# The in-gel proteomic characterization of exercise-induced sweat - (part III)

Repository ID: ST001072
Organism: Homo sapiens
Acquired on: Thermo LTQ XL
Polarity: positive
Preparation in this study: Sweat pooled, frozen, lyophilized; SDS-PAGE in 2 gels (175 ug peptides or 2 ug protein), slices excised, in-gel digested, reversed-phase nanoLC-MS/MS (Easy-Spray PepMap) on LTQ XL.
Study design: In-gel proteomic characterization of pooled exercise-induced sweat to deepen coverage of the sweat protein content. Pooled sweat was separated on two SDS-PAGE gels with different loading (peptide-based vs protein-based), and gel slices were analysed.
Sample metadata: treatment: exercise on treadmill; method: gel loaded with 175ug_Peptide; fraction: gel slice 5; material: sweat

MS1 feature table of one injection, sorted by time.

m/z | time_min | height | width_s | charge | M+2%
353.146 | 33.30 | 2.3e4 | 28 | - | -
842.372 | 33.30 | 2.1e4 | 28 | - | -
1043.954 | 33.30 | 1.9e4 | 28 | - | -
876.958 | 33.30 | 1.9e4 | 28 | - | -
900.378 | 33.30 | 1.8e4 | 37 | 1 | -
352.126 | 33.30 | 1.8e4 | 45 | - | -
699.415 | 33.30 | 1.7e4 | 45 | - | -
525.242 | 33.30 | 1.6e4 | 28 | - | -
1021.994 | 33.30 | 1.6e4 | 45 | - | -
723.427 | 33.30 | 1.6e4 | 28 | - | -
482.261 | 33.30 | 1.6e4 | 28 | - | -
384.225 | 33.30 | 1.5e4 | 28 | - | -
444.228 | 33.30 | 1.4e4 | 28 | - | -
838.499 | 33.30 | 1.4e4 | 28 | - | -
357.189 | 33.30 | 1.4e4 | 45 | - | -
1038.979 | 33.30 | 1.4e4 | 28 | 2 | -
1031.495 | 33.30 | 1.4e4 | 28 | - | -
424.183 | 33.30 | 1.4e4 | 28 | - | -
936.564 | 33.30 | 1.3e4 | 28 | - | -
1018.498 | 33.30 | 1.3e4 | 28 | - | -
361.184 | 33.30 | 1.3e4 | 35 | - | -
610.038 | 33.60 | 1.5e4 | 82 | 1 | 31
742.422 | 34.06 | 6.5e4 | 28 | - | -
955.942 | 34.06 | 4.3e4 | 28 | 2 | -
777.390 | 34.06 | 4.0e4 | 28 | - | -
390.145 | 34.06 | 3.1e4 | 37 | - | -
890.474 | 34.06 | 2.4e4 | 28 | - | -
1450.703 | 34.06 | 2.0e4 | 37 | 1 | 41
690.358 | 34.06 | 1.7e4 | 46 | - | -
447.257 | 34.06 | 1.5e4 | 28 | - | -
404.189 | 34.06 | 1.4e4 | 37 | - | -
1521.738 | 34.06 | 1.3e4 | 37 | 1 | -
1012.605 | 34.52 | 7.6e4 | 54 | 1 | 15
666.383 | 34.52 | 2.3e4 | 45 | - | -
567.314 | 34.52 | 2.2e4 | 45 | 1 | -
453.271 | 34.52 | 2.0e4 | 45 | - | -
357.177 | 34.52 | 2.0e4 | 64 | - | -
1373.712 | 34.52 | 1.9e4 | 36 | 1 | -
802.468 | 34.52 | 1.9e4 | 54 | - | -
915.552 | 34.52 | 1.5e4 | 45 | - | -
689.383 | 34.52 | 1.4e4 | 36 | - | -
813.484 | 34.67 | 2.1e4 | 36 | - | -
1106.057 | 34.82 | 1.5e5 | 27 | - | -
663.383 | 34.82 | 1.2e5 | 27 | 1 | -
1091.550 | 34.82 | 9.9e4 | 27 | - | -
516.314 | 34.82 | 9.8e4 | 27 | 1 | -
791.442 | 34.82 | 8.1e4 | 27 | 1 | -
1107.561 | 34.82 | 4.4e4 | 45 | - | -
920.485 | 34.82 | 4.0e4 | 36 | 1 | -
430.157 | 34.82 | 2.8e4 | 55 | - | -
375.203 | 34.82 | 2.8e4 | 45 | 1 | -
609.263 | 34.82 | 2.6e4 | 36 | - | -
429.173 | 34.82 | 2.4e4 | 45 | - | -
1222.600 | 34.82 | 1.6e4 | 45 | - | -
1075.527 | 34.82 | 1.4e4 | 45 | - | -
365.194 | 34.82 | 1.4e4 | 73 | - | -
576.242 | 34.82 | 1.4e4 | 55 | - | -
861.411 | 34.82 | 1.3e4 | 36 | - | -
446.240 | 34.82 | 1.3e4 | 36 | - | -
779.369 | 34.97 | 6.2e5 | 55 | 1 | 6
878.438 | 34.97 | 4.8e5 | 55 | 1 | 9
551.257 | 34.97 | 2.8e5 | 64 | 1 | -
677.399 | 34.97 | 1.9e5 | 27 | - | -
991.522 | 34.97 | 1.6e5 | 36 | 1 | 9
437.215 | 34.97 | 1.5e5 | 73 | 1 | -
417.246 | 34.97 | 1.5e5 | 27 | 1 | -
409.220 | 34.97 | 1.3e5 | 45 | 1 | -
664.342 | 34.97 | 1.2e5 | 36 | 1 | 5
666.285 | 34.97 | 1.1e5 | 45 | 1 | 5
805.458 | 34.97 | 1.0e5 | 27 | - | -
850.443 | 34.97 | 7.6e4 | 45 | 1 | 10
480.220 | 34.97 | 6.8e4 | 55 | 1 | -
523.263 | 34.97 | 6.2e4 | 45 | 1 | -
1120.565 | 34.97 | 6.1e4 | 36 | 1 | 12
1114.068 | 34.97 | 5.1e4 | 27 | - | -
438.174 | 34.97 | 5.0e4 | 36 | 1 | -
1177.587 | 34.97 | 4.5e4 | 36 | 1 | -
636.347 | 34.97 | 4.3e4 | 45 | 1 | -
506.236 | 34.97 | 3.3e4 | 45 | 1 | -
412.147 | 34.97 | 3.2e4 | 45 | - | -
762.343 | 34.97 | 2.9e4 | 45 | 1 | -
765.353 | 34.97 | 2.2e4 | 45 | 1 | -
579.289 | 34.97 | 2.2e4 | 45 | - | -
394.136 | 34.97 | 2.0e4 | 36 | - | -
372.152 | 34.97 | 1.9e4 | 36 | - | -
405.177 | 34.97 | 1.9e4 | 45 | - | -
381.152 | 34.97 | 1.7e4 | 45 | - | -
1420.672 | 34.97 | 1.7e4 | 45 | 1 | -
707.384 | 34.97 | 1.6e4 | 64 | 1 | -
1291.630 | 34.97 | 1.6e4 | 55 | 1 | -
390.188 | 34.97 | 1.6e4 | 55 | - | -
963.527 | 34.97 | 1.4e4 | 45 | 1 | -
761.358 | 34.97 | 1.4e4 | 45 | - | -
1029.465 | 35.12 | 1.5e4 | 64 | 1 | -
777.390 | 35.28 | 3.9e5 | 28 | 1 | 6
890.474 | 35.28 | 1.8e5 | 28 | 1 | -
690.357 | 35.28 | 1.3e5 | 28 | - | -
1003.558 | 35.28 | 9.0e4 | 37 | - | -
447.256 | 35.28 | 7.2e4 | 37 | - | -
792.266 | 35.28 | 5.0e4 | 28 | - | -
